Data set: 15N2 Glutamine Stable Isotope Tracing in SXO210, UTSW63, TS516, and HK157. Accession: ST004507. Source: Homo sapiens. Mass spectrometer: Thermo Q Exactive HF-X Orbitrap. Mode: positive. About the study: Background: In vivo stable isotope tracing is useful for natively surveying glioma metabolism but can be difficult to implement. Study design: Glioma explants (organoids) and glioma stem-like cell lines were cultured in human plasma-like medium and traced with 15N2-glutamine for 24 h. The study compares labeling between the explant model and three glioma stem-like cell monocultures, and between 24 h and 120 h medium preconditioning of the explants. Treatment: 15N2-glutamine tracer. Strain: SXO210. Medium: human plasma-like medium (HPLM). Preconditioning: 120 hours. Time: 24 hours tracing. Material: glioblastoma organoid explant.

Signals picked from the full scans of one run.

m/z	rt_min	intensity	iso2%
158.098	4.06	6.9e4	-
780.587	4.06	4.9e4	-
172.094	4.06	4.3e4	-
124.039	4.06	4.1e4	-
518.221	4.08	3.0e5	-
136.021	4.08	1.4e5	-
311.133	4.08	1.1e5	-
230.247	4.08	9.8e4	-
110.060	4.08	8.3e4	-
194.081	4.08	7.1e4	-
224.125	4.08	6.8e4	-
239.138	4.08	5.2e4	-
157.133	4.08	5.1e4	-
327.200	4.08	4.6e4	-
828.513	4.08	4.4e4	-
388.126	4.08	3.7e4	-
194.119	4.10	3.1e5	-
214.983	4.10	8.9e4	-
121.101	4.10	5.1e4	-
200.968	4.10	4.8e4	-
339.288	4.10	3.8e4	-
150.078	4.12	2.0e5	-
151.109	4.12	6.1e4	-
296.102	4.12	5.7e4	-
118.068	4.12	4.7e4	-
150.116	4.14	3.2e5	-
100.112	4.14	2.0e5	-
249.122	4.14	7.4e4	-
206.066	4.14	6.9e4	-
150.099	4.14	6.6e4	-
314.179	4.16	8.0e5	-
150.117	4.16	2.1e5	-
209.012	4.16	1.2e5	-
70.065	4.16	7.0e4	-
297.153	4.18	2.9e5	-
174.112	4.18	1.5e5	-
279.092	4.18	1.5e5	-
319.136	4.18	1.1e5	-
206.102	4.18	9.5e4	-
415.231	4.18	9.0e4	-
